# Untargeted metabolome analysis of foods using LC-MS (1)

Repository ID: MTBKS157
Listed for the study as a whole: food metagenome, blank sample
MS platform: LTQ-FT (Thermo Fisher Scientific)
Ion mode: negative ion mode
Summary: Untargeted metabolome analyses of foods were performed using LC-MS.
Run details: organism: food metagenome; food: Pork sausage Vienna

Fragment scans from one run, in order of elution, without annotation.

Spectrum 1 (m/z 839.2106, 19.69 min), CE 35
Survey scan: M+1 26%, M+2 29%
# Very strong (> 50 %)
451.252

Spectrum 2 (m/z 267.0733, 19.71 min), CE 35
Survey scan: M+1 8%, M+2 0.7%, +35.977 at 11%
# Very strong (> 50 %)
135.001 / 135.941

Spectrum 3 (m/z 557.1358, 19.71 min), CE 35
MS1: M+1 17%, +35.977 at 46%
# Very strong (> 50 %)
267.126
# Strong (20–50 %)
425.121

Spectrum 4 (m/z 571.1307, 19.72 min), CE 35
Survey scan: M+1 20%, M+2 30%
# Very strong (> 50 %)
267.071
# Medium (5–20 %)
268.122 / 302.978 / 303.979 / 304.993 / 534.970 / 536.030
# Weak (≤ 5 %)
440.188 / 441.116

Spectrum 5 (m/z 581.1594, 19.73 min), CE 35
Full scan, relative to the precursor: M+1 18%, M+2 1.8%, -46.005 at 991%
# Very strong (> 50 %)
560.348
# Strong (20–50 %)
239.034 / 311.910 / 445.130 / 465.157 / 513.337 / 535.031
# Medium (5–20 %)
298.305 / 306.378 / 362.255 / 412.998 / 422.958 / 483.117 / 490.450 / 561.034 / 563.376
# Weak (≤ 5 %)
267.207 / 313.296

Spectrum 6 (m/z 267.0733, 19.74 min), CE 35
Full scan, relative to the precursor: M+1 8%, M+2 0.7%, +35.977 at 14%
# Very strong (> 50 %)
134.921 / 136.002

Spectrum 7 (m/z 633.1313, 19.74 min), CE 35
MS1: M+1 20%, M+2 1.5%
# Very strong (> 50 %)
365.101
# Strong (20–50 %)
267.140
# Medium (5–20 %)
497.188 / 557.266
# Weak (≤ 5 %)
503.341 / 535.234 / 559.258

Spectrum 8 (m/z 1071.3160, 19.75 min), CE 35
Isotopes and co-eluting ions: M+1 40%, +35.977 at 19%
# Very strong (> 50 %)
475.804

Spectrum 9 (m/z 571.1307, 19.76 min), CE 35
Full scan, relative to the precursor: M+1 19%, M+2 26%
# Very strong (> 50 %)
267.080
# Medium (5–20 %)
268.079 / 303.001 / 304.054 / 304.967 / 535.023 / 536.009
# Weak (≤ 5 %)
282.127 / 441.095

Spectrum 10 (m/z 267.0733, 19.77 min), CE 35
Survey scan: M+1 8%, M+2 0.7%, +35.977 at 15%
# Very strong (> 50 %)
134.982 / 135.940

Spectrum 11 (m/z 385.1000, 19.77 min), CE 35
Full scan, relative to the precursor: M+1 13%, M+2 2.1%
# Very strong (> 50 %)
116.944
# Strong (20–50 %)
267.101 / 269.137 / 327.100
# Medium (5–20 %)
223.174 / 249.023 / 267.976 / 325.080
# Weak (≤ 5 %)
135.083 / 203.258 / 204.943 / 242.043 / 293.160 / 367.196

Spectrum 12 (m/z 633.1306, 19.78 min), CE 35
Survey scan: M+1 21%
# Very strong (> 50 %)
365.095
# Strong (20–50 %)
267.157
# Medium (5–20 %)
327.156 / 497.359 / 539.981 / 557.319
# Weak (≤ 5 %)
350.995 / 501.130 / 559.066 / 586.914 / 595.085 / 596.987 / 615.250

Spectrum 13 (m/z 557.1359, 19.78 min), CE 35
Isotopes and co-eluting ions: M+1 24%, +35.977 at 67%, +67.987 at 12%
# Very strong (> 50 %)
267.096
# Strong (20–50 %)
425.202

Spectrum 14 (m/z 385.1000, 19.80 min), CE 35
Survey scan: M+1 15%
# Very strong (> 50 %)
116.912
# Strong (20–50 %)
267.166
# Medium (5–20 %)
269.119 / 325.026 / 327.043
# Weak (≤ 5 %)
232.130 / 268.032 / 311.281

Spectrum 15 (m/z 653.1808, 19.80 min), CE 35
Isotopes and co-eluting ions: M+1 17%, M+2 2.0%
# Very strong (> 50 %)
363.029 / 385.208 / 535.088
# Strong (20–50 %)
267.162 / 443.291 / 446.005 / 515.026 / 587.137 / 633.271 / 635.445
# Medium (5–20 %)
200.048 / 376.451 / 504.991 / 521.323 / 566.533 / 608.534 / 634.760
# Weak (≤ 5 %)
555.017

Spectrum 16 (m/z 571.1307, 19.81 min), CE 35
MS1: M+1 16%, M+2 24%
# Very strong (> 50 %)
267.092
# Strong (20–50 %)
304.989
# Medium (5–20 %)
268.173 / 303.137 / 304.157 / 534.963
# Weak (≤ 5 %)
440.213 / 441.247 / 536.030 / 537.174

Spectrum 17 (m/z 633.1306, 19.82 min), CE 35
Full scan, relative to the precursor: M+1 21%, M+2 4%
# Very strong (> 50 %)
365.073
# Strong (20–50 %)
267.045 / 557.188
# Medium (5–20 %)
326.989 / 351.118 / 497.342 / 559.306
# Weak (≤ 5 %)
273.174

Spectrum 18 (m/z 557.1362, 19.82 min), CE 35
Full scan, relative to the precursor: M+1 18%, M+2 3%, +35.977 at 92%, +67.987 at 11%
# Very strong (> 50 %)
267.126
# Strong (20–50 %)
425.187

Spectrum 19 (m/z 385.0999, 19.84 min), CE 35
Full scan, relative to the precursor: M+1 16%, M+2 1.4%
# Very strong (> 50 %)
116.953 / 267.012
# Strong (20–50 %)
325.060 / 327.004
# Medium (5–20 %)
179.856 / 211.166 / 267.891 / 269.136 / 285.117 / 339.209 / 346.958 / 365.296
# Weak (≤ 5 %)
112.968 / 148.823 / 270.226 / 340.401

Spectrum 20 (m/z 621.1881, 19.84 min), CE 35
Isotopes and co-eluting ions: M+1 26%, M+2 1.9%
# Very strong (> 50 %)
503.143
# Strong (20–50 %)
340.931 / 425.091 / 442.877 / 504.306
# Medium (5–20 %)
179.109 / 279.080 / 280.930 / 342.019 / 383.133 / 486.275 / 505.253
# Weak (≤ 5 %)
298.149 / 352.238 / 484.942 / 490.058 / 528.001 / 584.701

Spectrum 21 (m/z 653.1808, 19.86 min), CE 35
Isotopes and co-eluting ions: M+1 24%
# Very strong (> 50 %)
385.119
# Strong (20–50 %)
266.966 / 379.055 / 521.972 / 597.722 / 609.618
# Medium (5–20 %)
306.138 / 311.255 / 323.191 / 347.358 / 503.437 / 537.153 / 555.989 / 608.449 / 615.086 / 617.113 / 633.448 / 634.856

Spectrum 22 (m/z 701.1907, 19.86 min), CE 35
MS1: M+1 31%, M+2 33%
# Very strong (> 50 %)
665.252
# Strong (20–50 %)
443.027 / 545.273 / 587.177
# Medium (5–20 %)
340.932 / 383.232 / 425.117 / 502.994 / 604.959
# Weak (≤ 5 %)
280.870

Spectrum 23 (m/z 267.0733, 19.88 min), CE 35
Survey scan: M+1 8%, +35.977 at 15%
# Very strong (> 50 %)
134.939

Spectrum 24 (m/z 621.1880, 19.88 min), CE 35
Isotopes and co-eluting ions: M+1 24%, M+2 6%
# Very strong (> 50 %)
503.112
# Strong (20–50 %)
341.062 / 425.075 / 442.965
# Medium (5–20 %)
221.187 / 279.078 / 281.024 / 352.242 / 383.450 / 426.143 / 484.389 / 485.120 / 504.223 / 505.259 / 545.471 / 585.153
# Weak (≤ 5 %)
382.728 / 567.671

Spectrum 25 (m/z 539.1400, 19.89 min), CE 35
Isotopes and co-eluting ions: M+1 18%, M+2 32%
# Very strong (> 50 %)
503.201
# Strong (20–50 %)
425.085
# Medium (5–20 %)
161.050 / 178.905 / 280.964 / 341.000 / 383.273 / 443.052
# Weak (≤ 5 %)
196.933 / 221.082 / 263.019

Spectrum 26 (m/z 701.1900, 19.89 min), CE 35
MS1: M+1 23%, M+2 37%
# Very strong (> 50 %)
665.323
# Strong (20–50 %)
545.289 / 587.130
# Medium (5–20 %)
341.038 / 383.213 / 425.086 / 442.967 / 502.972 / 605.037
# Weak (≤ 5 %)
281.112 / 683.433

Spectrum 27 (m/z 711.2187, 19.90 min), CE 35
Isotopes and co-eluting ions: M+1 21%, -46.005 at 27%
# Very strong (> 50 %)
665.047
# Medium (5–20 %)
369.078 / 443.003 / 502.980
# Weak (≤ 5 %)
273.081 / 351.421 / 405.269 / 580.054 / 581.629 / 593.120 / 604.969 / 613.292 / 665.737

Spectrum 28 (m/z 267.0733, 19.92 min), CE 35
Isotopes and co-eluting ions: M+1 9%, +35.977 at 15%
# Very strong (> 50 %)
134.942

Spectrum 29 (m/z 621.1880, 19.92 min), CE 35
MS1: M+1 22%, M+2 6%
# Very strong (> 50 %)
340.978 / 503.198
# Strong (20–50 %)
279.087 / 383.291 / 425.113 / 442.891 / 504.244
# Medium (5–20 %)
262.898 / 280.897 / 444.954 / 484.907 / 505.272 / 530.044 / 603.301
# Weak (≤ 5 %)
395.229 / 489.178 / 537.427 / 589.897

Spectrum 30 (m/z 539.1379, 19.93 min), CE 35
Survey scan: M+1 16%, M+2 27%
# Very strong (> 50 %)
503.219
# Strong (20–50 %)
424.972
# Medium (5–20 %)
161.037 / 178.947 / 196.983 / 281.036 / 341.073 / 383.269 / 442.931
# Weak (≤ 5 %)
221.007 / 262.902 / 280.318 / 420.993 / 485.033

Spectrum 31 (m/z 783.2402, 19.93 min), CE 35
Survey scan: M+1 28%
# Very strong (> 50 %)
665.164
# Strong (20–50 %)
442.923 / 503.002 / 545.277 / 587.108 / 605.184
# Medium (5–20 %)
340.969 / 383.115 / 425.075 / 647.090
# Weak (≤ 5 %)
281.133 / 501.979 / 666.231 / 667.330

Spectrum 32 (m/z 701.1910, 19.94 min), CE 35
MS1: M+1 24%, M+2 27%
# Very strong (> 50 %)
665.315
# Strong (20–50 %)
502.998 / 545.298 / 587.167
# Medium (5–20 %)
341.035 / 383.131 / 425.098 / 443.034 / 605.039
# Weak (≤ 5 %)
221.124 / 281.057 / 323.036

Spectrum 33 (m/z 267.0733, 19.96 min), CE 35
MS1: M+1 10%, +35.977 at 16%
# Very strong (> 50 %)
134.964

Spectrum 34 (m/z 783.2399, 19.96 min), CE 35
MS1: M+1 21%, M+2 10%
# Very strong (> 50 %)
665.210
# Strong (20–50 %)
502.990 / 587.145 / 605.039
# Medium (5–20 %)
341.057 / 383.242 / 424.916 / 442.909 / 545.289
# Weak (≤ 5 %)
441.296 / 647.045

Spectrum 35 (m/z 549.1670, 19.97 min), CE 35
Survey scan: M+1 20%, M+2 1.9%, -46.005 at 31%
# Very strong (> 50 %)
503.081
# Medium (5–20 %)
341.021 / 442.829
# Weak (≤ 5 %)
323.069 / 369.247 / 437.183

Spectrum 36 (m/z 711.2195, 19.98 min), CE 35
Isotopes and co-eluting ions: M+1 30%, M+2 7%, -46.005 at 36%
# Very strong (> 50 %)
665.184
# Medium (5–20 %)
369.198 / 545.208
# Weak (≤ 5 %)
210.998 / 443.448 / 503.233 / 593.297 / 605.077 / 613.324 / 674.709

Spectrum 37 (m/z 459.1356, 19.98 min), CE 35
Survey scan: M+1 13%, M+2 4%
# Very strong (> 50 %)
218.111 / 342.122
# Strong (20–50 %)
161.006 / 163.134 / 239.903 / 280.887 / 341.108 / 361.119 / 413.038 / 423.126 / 441.022
# Medium (5–20 %)
179.175 / 317.137 / 321.340 / 328.146 / 343.292 / 344.007 / 345.287

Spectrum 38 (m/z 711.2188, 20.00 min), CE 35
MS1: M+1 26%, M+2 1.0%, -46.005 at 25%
# Very strong (> 50 %)
665.195
# Strong (20–50 %)
369.099
# Medium (5–20 %)
502.924 / 592.017 / 593.073
# Weak (≤ 5 %)
583.232 / 587.493 / 604.989 / 673.016 / 675.689 / 692.766

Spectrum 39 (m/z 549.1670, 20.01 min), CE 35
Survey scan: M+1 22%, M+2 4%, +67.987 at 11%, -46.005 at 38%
# Very strong (> 50 %)
503.146
# Medium (5–20 %)
340.998 / 442.982
# Weak (≤ 5 %)
369.152 / 425.023 / 485.072

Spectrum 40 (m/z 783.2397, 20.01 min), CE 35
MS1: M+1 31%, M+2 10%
# Very strong (> 50 %)
665.190
# Strong (20–50 %)
502.952
# Medium (5–20 %)
340.949 / 383.177 / 425.058 / 442.937 / 545.342 / 587.003 / 605.144
# Weak (≤ 5 %)
280.986 / 440.917 / 485.261 / 666.314

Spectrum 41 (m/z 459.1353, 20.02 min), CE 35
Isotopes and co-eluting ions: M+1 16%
# Very strong (> 50 %)
281.941 / 341.086 / 342.343 / 343.161 / 413.299 / 422.981
# Strong (20–50 %)
161.085 / 161.991 / 162.819 / 222.072 / 254.945 / 259.199 / 280.761 / 329.256 / 360.883 / 369.032 / 391.076 / 424.415

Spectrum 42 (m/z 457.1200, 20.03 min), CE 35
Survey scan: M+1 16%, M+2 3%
# Very strong (> 50 %)
341.184
# Strong (20–50 %)
160.978
# Medium (5–20 %)
178.959 / 262.996 / 280.999 / 337.110
# Weak (≤ 5 %)
174.136 / 221.212 / 295.218 / 420.977 / 438.822

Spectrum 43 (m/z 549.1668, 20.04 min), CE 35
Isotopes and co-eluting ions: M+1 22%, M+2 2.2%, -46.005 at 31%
# Very strong (> 50 %)
503.076
# Medium (5–20 %)
340.978 / 442.947
# Weak (≤ 5 %)
160.970 / 369.176 / 531.241

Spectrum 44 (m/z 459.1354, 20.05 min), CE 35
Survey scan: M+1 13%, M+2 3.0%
# Very strong (> 50 %)
160.936 / 341.249 / 343.182 / 414.293 / 422.962
# Strong (20–50 %)
218.043 / 258.926 / 272.051 / 297.029 / 306.112 / 339.148 / 368.925 / 398.989 / 401.019 / 413.101 / 440.063 / 441.136 / 442.227

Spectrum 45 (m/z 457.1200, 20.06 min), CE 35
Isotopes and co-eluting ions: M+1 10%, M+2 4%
# Very strong (> 50 %)
160.959 / 341.221
# Strong (20–50 %)
178.920
# Medium (5–20 %)
262.809 / 281.047 / 323.159 / 328.137 / 438.424
# Weak (≤ 5 %)
221.120 / 242.900 / 276.323 / 293.209 / 295.234 / 322.175 / 337.177 / 405.339 / 411.214 / 413.023

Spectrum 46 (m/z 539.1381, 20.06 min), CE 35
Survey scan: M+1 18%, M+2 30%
# Very strong (> 50 %)
503.184 / 504.249
# Strong (20–50 %)
161.012 / 340.933 / 383.283 / 425.000 / 505.278
# Medium (5–20 %)
178.998 / 199.087 / 221.172 / 262.738 / 280.964 / 341.949 / 384.235 / 425.960 / 442.969 / 444.126 / 444.975

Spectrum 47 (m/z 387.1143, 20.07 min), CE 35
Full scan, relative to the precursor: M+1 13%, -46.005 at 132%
# Very strong (> 50 %)
341.118
# Medium (5–20 %)
267.076 / 297.248
# Weak (≤ 5 %)
160.986 / 225.171 / 340.173

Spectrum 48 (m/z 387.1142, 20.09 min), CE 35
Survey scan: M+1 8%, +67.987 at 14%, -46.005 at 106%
# Very strong (> 50 %)
341.204
# Medium (5–20 %)
267.114 / 297.250
# Weak (≤ 5 %)
161.027 / 225.151

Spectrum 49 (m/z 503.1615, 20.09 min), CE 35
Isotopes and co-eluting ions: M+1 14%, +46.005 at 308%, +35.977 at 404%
# Very strong (> 50 %)
323.067
# Medium (5–20 %)
161.065 / 179.022 / 221.141 / 280.829 / 341.112 / 457.085
# Weak (≤ 5 %)
245.122 / 263.137 / 293.135 / 304.966 / 371.018 / 385.091 / 425.010 / 442.446 / 443.372 / 467.192 / 485.569

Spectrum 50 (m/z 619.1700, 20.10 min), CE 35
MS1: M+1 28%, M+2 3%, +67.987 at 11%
# Very strong (> 50 %)
503.170
# Medium (5–20 %)
277.018 / 281.157 / 341.020 / 383.292 / 425.058 / 443.021 / 528.685
# Weak (≤ 5 %)
178.794 / 221.016 / 269.251 / 323.198 / 521.428 / 527.012 / 559.131 / 573.115 / 581.072 / 583.433

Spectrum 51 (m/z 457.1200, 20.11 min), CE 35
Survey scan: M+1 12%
# Very strong (> 50 %)
341.227
# Strong (20–50 %)
161.029
# Medium (5–20 %)
178.965 / 220.975 / 262.969 / 280.871 / 411.183
# Weak (≤ 5 %)
142.860 / 242.993 / 324.946 / 328.155 / 439.351 / 440.420

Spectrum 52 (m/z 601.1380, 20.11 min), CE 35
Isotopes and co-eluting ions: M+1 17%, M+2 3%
# Very strong (> 50 %)
258.985 / 383.263 / 425.302 / 439.228 / 503.278 / 583.235
# Strong (20–50 %)
179.156 / 280.948 / 341.277 / 555.092
# Medium (5–20 %)
262.832 / 315.211 / 379.023 / 442.206 / 470.235 / 485.068 / 503.996 / 541.232

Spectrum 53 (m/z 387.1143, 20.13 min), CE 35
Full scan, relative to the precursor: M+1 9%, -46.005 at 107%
# Very strong (> 50 %)
341.118
# Medium (5–20 %)
267.172 / 297.228
# Weak (≤ 5 %)
161.016

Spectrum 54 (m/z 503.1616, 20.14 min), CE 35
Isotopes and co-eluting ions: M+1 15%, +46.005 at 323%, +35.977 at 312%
# Very strong (> 50 %)
323.171
# Medium (5–20 %)
161.049 / 178.936 / 221.039 / 244.991 / 263.077 / 293.010 / 340.963 / 385.165 / 425.214 / 442.958 / 457.077 / 459.288 / 484.974
# Weak (≤ 5 %)
467.259

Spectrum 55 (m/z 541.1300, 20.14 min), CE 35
# Very strong (> 50 %)
503.191
# Strong (20–50 %)
161.018 / 341.166 / 425.200 / 442.972 / 504.287
# Medium (5–20 %)
179.051 / 199.060 / 221.134 / 262.866 / 280.873 / 383.267 / 425.985 / 427.035 / 444.058 / 494.985 / 505.224
# Weak (≤ 5 %)
385.244

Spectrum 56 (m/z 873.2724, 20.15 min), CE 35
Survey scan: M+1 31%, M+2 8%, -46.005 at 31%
# Very strong (> 50 %)
368.887 / 854.467
# Strong (20–50 %)
351.347 / 630.263
# Medium (5–20 %)
826.624

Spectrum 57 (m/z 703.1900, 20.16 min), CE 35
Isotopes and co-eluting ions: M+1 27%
# Very strong (> 50 %)
665.255
# Strong (20–50 %)
341.005 / 425.110 / 545.232 / 587.165 / 666.378 / 667.372
# Medium (5–20 %)
280.980 / 383.264 / 443.077 / 502.925 / 503.998 / 546.323 / 547.184 / 588.173 / 605.116 / 606.188 / 613.235

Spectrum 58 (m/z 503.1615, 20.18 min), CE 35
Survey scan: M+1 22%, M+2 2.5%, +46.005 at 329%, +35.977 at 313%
# Very strong (> 50 %)
323.182
# Medium (5–20 %)
160.920 / 178.895 / 221.164 / 234.950 / 280.867 / 369.203 / 485.195
# Weak (≤ 5 %)
245.083 / 263.157 / 270.036 / 340.924 / 377.130 / 385.137 / 425.088 / 443.209 / 456.800 / 484.458

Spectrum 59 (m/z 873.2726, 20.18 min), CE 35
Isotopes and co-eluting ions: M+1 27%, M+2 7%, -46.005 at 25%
# Very strong (> 50 %)
369.154 / 665.239 / 775.304 / 813.137 / 835.267 / 836.963 / 855.428
# Strong (20–50 %)
383.354 / 523.365 / 603.838 / 622.243 / 711.371 / 725.391 / 782.567 / 826.981
# Medium (5–20 %)
663.196 / 785.270 / 829.243

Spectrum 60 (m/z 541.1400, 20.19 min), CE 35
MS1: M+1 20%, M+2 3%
# Very strong (> 50 %)
503.208
# Strong (20–50 %)
160.996 / 341.018 / 425.121 / 504.286
# Medium (5–20 %)
179.007 / 262.791 / 281.016 / 383.158 / 425.956 / 443.032 / 505.268
# Weak (≤ 5 %)
198.964 / 221.044 / 342.051 / 427.038 / 444.060 / 479.576

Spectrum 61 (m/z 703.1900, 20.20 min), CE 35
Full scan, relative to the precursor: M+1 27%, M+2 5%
# Very strong (> 50 %)
665.322 / 666.246
# Strong (20–50 %)
383.180 / 442.989 / 503.083 / 545.295 / 587.114 / 667.256
# Medium (5–20 %)
341.031 / 384.235 / 424.976 / 426.109 / 444.007 / 546.113 / 588.214 / 605.097 / 605.971 / 613.352

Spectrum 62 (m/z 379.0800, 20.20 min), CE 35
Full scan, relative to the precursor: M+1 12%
# Very strong (> 50 %)
341.121
# Strong (20–50 %)
160.927 / 267.088
# Medium (5–20 %)
179.002 / 216.957 / 280.840 / 342.151 / 343.087
# Weak (≤ 5 %)
221.147 / 262.737 / 289.041

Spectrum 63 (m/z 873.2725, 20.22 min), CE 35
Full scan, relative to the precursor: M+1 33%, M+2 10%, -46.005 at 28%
# Very strong (> 50 %)
369.163 / 752.881
# Strong (20–50 %)
259.141 / 711.141 / 791.053 / 836.677
# Medium (5–20 %)
531.386 / 793.192 / 816.797

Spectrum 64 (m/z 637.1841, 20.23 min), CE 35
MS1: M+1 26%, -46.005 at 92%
# Very strong (> 50 %)
591.286
# Medium (5–20 %)
368.877 / 428.444 / 502.905 / 505.173 / 547.232 / 600.705
# Weak (≤ 5 %)
424.688 / 476.822 / 509.617 / 515.319 / 525.355 / 533.013 / 546.503 / 615.693

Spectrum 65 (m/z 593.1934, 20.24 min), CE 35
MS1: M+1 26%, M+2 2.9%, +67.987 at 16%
# Very strong (> 50 %)
503.124
# Strong (20–50 %)
340.948
# Medium (5–20 %)
280.911 / 425.182 / 442.825 / 456.279 / 557.222
# Weak (≤ 5 %)
178.962 / 383.307 / 455.322 / 457.067 / 484.830 / 532.974

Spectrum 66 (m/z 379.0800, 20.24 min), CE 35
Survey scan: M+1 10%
# Very strong (> 50 %)
341.114
# Strong (20–50 %)
160.954 / 267.166
# Medium (5–20 %)
178.976 / 217.134 / 262.943 / 281.176 / 342.161 / 343.142
# Weak (≤ 5 %)
161.977 / 179.994 / 198.883 / 221.081 / 361.060

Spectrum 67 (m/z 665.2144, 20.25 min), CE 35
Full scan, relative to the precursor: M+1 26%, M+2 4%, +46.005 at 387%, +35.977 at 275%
# Very strong (> 50 %)
383.306 / 485.179 / 591.196
# Strong (20–50 %)
323.178 / 407.202 / 499.237 / 605.100 / 646.928
# Medium (5–20 %)
619.232

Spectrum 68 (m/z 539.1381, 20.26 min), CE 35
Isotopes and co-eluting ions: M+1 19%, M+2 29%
# Very strong (> 50 %)
503.192
# Strong (20–50 %)
425.083
# Medium (5–20 %)
161.040 / 179.002 / 221.051 / 281.082 / 340.987 / 383.246 / 443.049
# Weak (≤ 5 %)
262.793 / 377.133

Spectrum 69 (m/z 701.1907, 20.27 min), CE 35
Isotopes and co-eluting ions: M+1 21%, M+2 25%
# Very strong (> 50 %)
665.291
# Strong (20–50 %)
587.211
# Medium (5–20 %)
341.052 / 383.257 / 425.114 / 443.077 / 503.006 / 545.357 / 605.044
# Weak (≤ 5 %)
544.574

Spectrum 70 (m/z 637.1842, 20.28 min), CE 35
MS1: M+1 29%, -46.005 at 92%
# Very strong (> 50 %)
591.300
# Strong (20–50 %)
369.179
# Medium (5–20 %)
251.230 / 295.210 / 425.233 / 547.352 / 593.111
# Weak (≤ 5 %)
363.815 / 379.131 / 442.769 / 492.287 / 505.272 / 510.210 / 601.238 / 617.332 / 619.204

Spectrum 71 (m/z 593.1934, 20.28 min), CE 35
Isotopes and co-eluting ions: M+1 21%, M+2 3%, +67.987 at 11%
# Very strong (> 50 %)
503.172
# Strong (20–50 %)
341.055
# Medium (5–20 %)
383.302 / 425.091 / 442.877 / 456.127 / 457.160 / 557.052
# Weak (≤ 5 %)
178.980 / 280.886 / 455.271 / 472.956 / 533.010

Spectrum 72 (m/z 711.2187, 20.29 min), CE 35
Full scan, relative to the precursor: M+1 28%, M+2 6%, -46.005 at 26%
# Very strong (> 50 %)
665.609 / 666.346
# Strong (20–50 %)
369.205
# Medium (5–20 %)
281.154 / 351.094 / 370.063 / 438.833 / 455.236 / 564.193 / 583.956 / 587.720 / 593.059 / 596.628 / 605.853 / 606.575 / 640.198 / 646.223 / 693.826

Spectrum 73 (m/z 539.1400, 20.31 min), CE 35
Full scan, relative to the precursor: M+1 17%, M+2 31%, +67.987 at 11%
# Very strong (> 50 %)
503.305
# Strong (20–50 %)
160.945 / 341.040 / 425.013
# Medium (5–20 %)
179.021 / 221.103 / 281.061 / 383.136 / 442.989
# Weak (≤ 5 %)
263.087 / 323.050

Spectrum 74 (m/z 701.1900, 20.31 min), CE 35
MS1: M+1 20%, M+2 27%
# Very strong (> 50 %)
665.229
# Strong (20–50 %)
502.964 / 545.235 / 587.281
# Medium (5–20 %)
340.979 / 383.240 / 425.160 / 442.921 / 605.069
# Weak (≤ 5 %)
221.142 / 281.019
